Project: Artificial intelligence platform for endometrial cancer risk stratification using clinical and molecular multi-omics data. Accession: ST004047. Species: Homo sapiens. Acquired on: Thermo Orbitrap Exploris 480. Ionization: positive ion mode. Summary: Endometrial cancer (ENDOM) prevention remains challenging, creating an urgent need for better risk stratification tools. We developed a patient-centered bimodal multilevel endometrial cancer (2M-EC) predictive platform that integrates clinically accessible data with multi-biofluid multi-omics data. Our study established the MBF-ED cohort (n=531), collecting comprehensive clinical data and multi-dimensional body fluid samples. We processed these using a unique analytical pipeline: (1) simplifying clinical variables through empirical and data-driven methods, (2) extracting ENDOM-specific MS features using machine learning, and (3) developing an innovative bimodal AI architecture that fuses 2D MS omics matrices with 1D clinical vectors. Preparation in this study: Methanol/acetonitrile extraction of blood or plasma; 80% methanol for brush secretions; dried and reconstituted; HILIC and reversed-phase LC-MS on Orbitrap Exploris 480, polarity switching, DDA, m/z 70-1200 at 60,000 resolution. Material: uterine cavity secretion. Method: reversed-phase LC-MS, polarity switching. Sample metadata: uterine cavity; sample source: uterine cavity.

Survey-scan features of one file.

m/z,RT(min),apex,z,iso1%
623.443,3.88,9.7e5,-,-
407.882,3.88,9.1e5,-,-
489.258,3.88,8.1e5,-,-
484.746,3.89,1.5e6,2,51
115.075,3.89,1.5e6,-,-
433.204,3.89,9.7e5,-,-
653.327,3.89,9.2e5,-,-
97.065,3.89,8.5e5,-,-
448.275,3.90,4.7e6,1,21
453.230,3.90,2.8e6,1,24
402.234,3.90,1.7e6,-,-
407.189,3.90,1.5e6,-,-
537.285,3.90,1.3e6,2,66
279.006,3.90,1.2e6,-,-
397.232,3.90,1.1e6,-,-
830.587,3.90,1.0e6,-,-
191.128,3.90,9.3e5,-,-
614.348,3.91,8.3e6,3,104
461.263,3.91,3.9e6,-,-
461.013,3.91,3.8e6,2,65
240.121,3.91,3.6e6,1,11
228.025,3.91,1.5e6,-,-
118.123,3.92,5.5e6,-,-
409.183,3.92,5.4e6,1,21
218.139,3.92,9.1e5,-,-
465.018,3.94,1.1e6,-,-
529.298,3.95,4.2e6,2,61
516.247,3.95,3.9e6,1,23
638.027,3.95,3.4e6,3,100
197.129,3.95,2.9e6,-,-
619.020,3.95,2.2e6,3,95
478.772,3.95,1.8e6,2,39
464.767,3.95,1.2e6,-,-
464.516,3.95,1.1e6,-,-
538.229,3.95,9.3e5,-,-
258.170,3.96,1.9e6,-,-
265.153,3.96,1.3e6,-,-
609.275,3.96,9.1e5,2,53
105.034,3.96,8.0e5,-,-
245.136,3.96,7.9e5,-,-
497.256,3.97,2.3e6,1,20
202.086,3.97,1.2e6,-,-
652.806,3.97,9.5e5,2,57
760.403,3.98,6.4e6,3,112
570.554,3.98,5.5e6,2,83
456.645,3.98,4.6e6,-,-
492.301,3.98,4.3e6,1,22
457.246,3.98,2.7e6,-,-
768.399,3.98,1.2e6,-,-
477.231,3.98,1.1e6,-,-
472.275,3.98,1.0e6,-,-
767.730,3.98,9.9e5,-,-
538.294,3.98,9.2e5,2,74
374.178,3.99,1.1e7,1,16
369.223,3.99,1.1e7,1,18
570.805,3.99,7.4e6,-,-
456.845,3.99,5.9e6,-,-
352.197,3.99,4.6e6,1,16
457.046,3.99,3.0e6,-,-
571.306,3.99,2.5e6,-,-
245.059,3.99,1.9e6,-,-
750.415,3.99,1.8e6,2,85
520.264,3.99,1.7e6,2,58
390.152,3.99,1.7e6,-,-
446.259,3.99,1.7e6,-,-
500.612,3.99,1.6e6,3,111
267.168,3.99,1.3e6,-,-
319.173,3.99,1.2e6,-,-
451.215,3.99,1.0e6,-,-
909.465,3.99,9.7e5,-,-
457.447,3.99,8.9e5,-,-
314.217,3.99,8.5e5,-,-
112.076,4.00,7.0e6,-,-
308.243,4.00,3.6e6,1,18
700.362,4.00,2.8e6,-,-
84.081,4.00,2.6e6,-,-
700.113,4.00,2.0e6,2,79
491.751,4.00,1.7e6,2,65
538.545,4.00,8.4e5,-,-
415.253,4.01,1.3e7,1,22
453.209,4.01,5.5e6,-,-
560.272,4.01,3.5e6,-,-
184.082,4.01,1.4e6,-,-
98.975,4.03,9.3e6,-,-
733.371,4.03,7.0e6,-,-
733.514,4.03,5.0e6,-,-
159.033,4.03,2.4e6,-,-
661.346,4.03,1.7e6,-,-
1008.685,4.03,1.4e6,-,-
582.255,4.03,1.3e6,-,-
882.107,4.03,1.2e6,-,-
682.352,4.03,1.1e6,-,-
734.348,4.03,1.0e6,2,117
703.647,4.03,9.8e5,-,-
695.071,4.04,1.2e7,-,-
694.928,4.04,1.2e7,-,-
733.084,4.04,1.1e7,-,-
621.945,4.04,1.0e7,-,-
694.785,4.04,9.2e6,-,-
695.215,4.04,8.9e6,-,-
